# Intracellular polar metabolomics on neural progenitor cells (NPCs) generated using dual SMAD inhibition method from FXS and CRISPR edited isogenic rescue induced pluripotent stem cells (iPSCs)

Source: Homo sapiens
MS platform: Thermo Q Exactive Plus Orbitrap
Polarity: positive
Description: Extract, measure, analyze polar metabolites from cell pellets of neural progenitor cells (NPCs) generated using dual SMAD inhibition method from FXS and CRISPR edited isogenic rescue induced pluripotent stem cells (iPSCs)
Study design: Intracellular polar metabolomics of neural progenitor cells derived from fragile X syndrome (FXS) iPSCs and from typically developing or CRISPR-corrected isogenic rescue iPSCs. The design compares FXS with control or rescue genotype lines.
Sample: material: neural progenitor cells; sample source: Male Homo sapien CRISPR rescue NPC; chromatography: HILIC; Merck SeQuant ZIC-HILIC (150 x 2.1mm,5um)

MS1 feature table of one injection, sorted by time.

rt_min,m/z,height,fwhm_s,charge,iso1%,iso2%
7.46,211.996,3.8e4,17,-,-,-
7.49,262.128,2.0e5,10,-,-,-
7.49,212.109,1.2e5,23,-,-,-
7.51,212.084,2.4e5,32,-,-,-
7.51,267.137,2.1e5,13,-,-,-
7.51,183.086,1.5e5,13,-,-,-
7.51,287.059,1.1e5,11,-,-,-
7.51,304.086,1.1e5,11,-,-,-
7.51,230.186,1.0e5,11,-,-,-
7.51,383.217,8.9e4,33,-,-,-
7.51,236.150,8.6e4,14,-,-,-
7.51,83.050,8.0e4,19,-,-,-
7.51,178.114,5.3e4,20,-,-,-
7.54,91.055,3.1e5,20,-,-,-
7.54,165.076,1.1e5,14,-,-,-
7.54,147.065,9.5e4,16,-,-,-
7.54,322.106,7.2e4,10,-,-,-
7.54,156.065,6.5e4,23,-,-,-
7.54,85.029,5.1e4,17,-,-,-
7.56,219.097,3.0e5,14,-,-,-
7.56,206.067,5.6e4,22,-,-,-
7.58,129.055,1.4e5,17,-,-,-
7.58,119.049,1.4e5,20,-,-,-
7.58,344.041,1.0e5,9,-,-,-
7.61,342.044,3.8e5,11,-,-,-
7.61,503.050,3.2e5,10,-,-,-
7.61,283.049,3.1e5,11,-,-,-
7.61,495.062,2.2e5,10,-,-,-
7.61,389.056,1.7e5,10,-,-,-
7.61,552.059,1.4e5,9,-,-,-
7.61,158.981,1.3e5,26,-,-,-
7.61,289.041,1.1e5,9,-,-,-
7.61,605.062,1.1e5,10,-,-,-
7.61,721.054,9.4e4,10,-,-,-
7.61,658.065,6.7e4,9,-,-,-
7.61,232.043,6.5e4,9,-,-,-
7.61,160.076,6.0e4,39,-,-,-
7.61,115.957,5.7e4,20,-,-,-
7.61,163.133,4.5e4,10,-,-,-
7.63,287.044,3.8e5,11,-,-,-
7.63,442.059,3.7e5,11,-,-,-
7.63,393.050,3.6e5,11,-,-,-
7.63,391.053,3.5e5,11,-,-,-
7.63,450.047,2.3e5,11,-,-,-
7.63,719.057,2.2e5,11,-,-,-
7.63,181.037,2.1e5,10,-,-,-
7.63,395.047,1.7e5,11,-,-,-
7.63,707.074,1.5e5,10,-,-,-
7.63,152.057,1.4e5,42,-,-,-
7.63,554.056,1.1e5,10,-,-,-
7.63,154.050,1.0e5,36,-,-,-
7.63,607.059,9.8e4,10,-,-,-
7.63,505.047,8.3e4,11,-,-,-
7.63,553.058,8.2e4,6,-,-,-
7.63,660.062,7.6e4,10,-,-,-
7.63,339.047,6.6e4,9,-,-,-
7.63,556.053,6.5e4,9,-,-,-
7.63,184.073,6.5e4,27,-,-,-
7.63,452.044,6.4e4,9,-,-,-
7.63,662.059,5.9e4,9,-,-,-
7.63,447.050,5.6e4,9,-,-,-
7.63,195.076,5.2e4,16,-,-,-
7.63,79.229,4.7e4,7,-,-,-
7.63,154.980,4.3e4,6,-,-,-
7.66,200.007,9.7e4,26,-,-,-
7.66,174.994,5.6e4,17,-,-,-
7.66,445.054,5.2e4,9,-,-,-
7.68,178.071,3.6e5,10,-,-,-
7.68,198.010,2.7e5,26,-,-,-
7.68,147.076,2.2e5,17,-,-,-
7.68,180.087,1.3e5,29,-,-,-
7.68,225.087,6.4e4,23,-,-,-
7.68,140.034,6.3e4,17,-,-,-
7.68,248.113,6.1e4,14,-,-,-
7.68,194.010,5.4e4,14,-,-,-
7.68,216.087,4.7e4,6,-,-,-
7.70,156.984,4.2e5,27,-,-,-
7.70,274.092,3.7e5,11,-,-,-
7.70,310.113,2.6e5,14,-,-,-
7.70,380.111,1.8e5,14,-,-,-
7.70,292.102,1.1e5,11,-,-,-
7.70,157.061,7.2e4,36,-,-,-
7.70,174.076,5.6e4,10,-,-,-
7.73,212.086,2.2e5,17,-,-,-
7.73,212.105,2.2e5,23,-,-,-
7.73,195.080,1.7e5,11,-,-,-
7.73,247.140,1.4e5,9,-,-,-
7.73,362.101,1.0e5,13,-,-,-
7.73,127.050,1.0e5,44,-,-,-
7.73,215.102,1.0e5,40,-,-,-
7.73,270.109,9.0e4,44,-,-,-
7.73,333.168,8.7e4,6,-,-,-
7.73,82.945,7.7e4,32,-,-,-
7.73,174.087,7.0e4,17,-,-,-
7.73,240.142,6.8e4,27,-,-,-
7.73,268.089,6.5e4,24,-,-,-
7.73,270.148,5.9e4,22,-,-,-
7.73,286.139,5.7e4,10,-,-,-
7.73,221.092,5.5e4,13,-,-,-
7.73,220.118,5.0e4,19,-,-,-
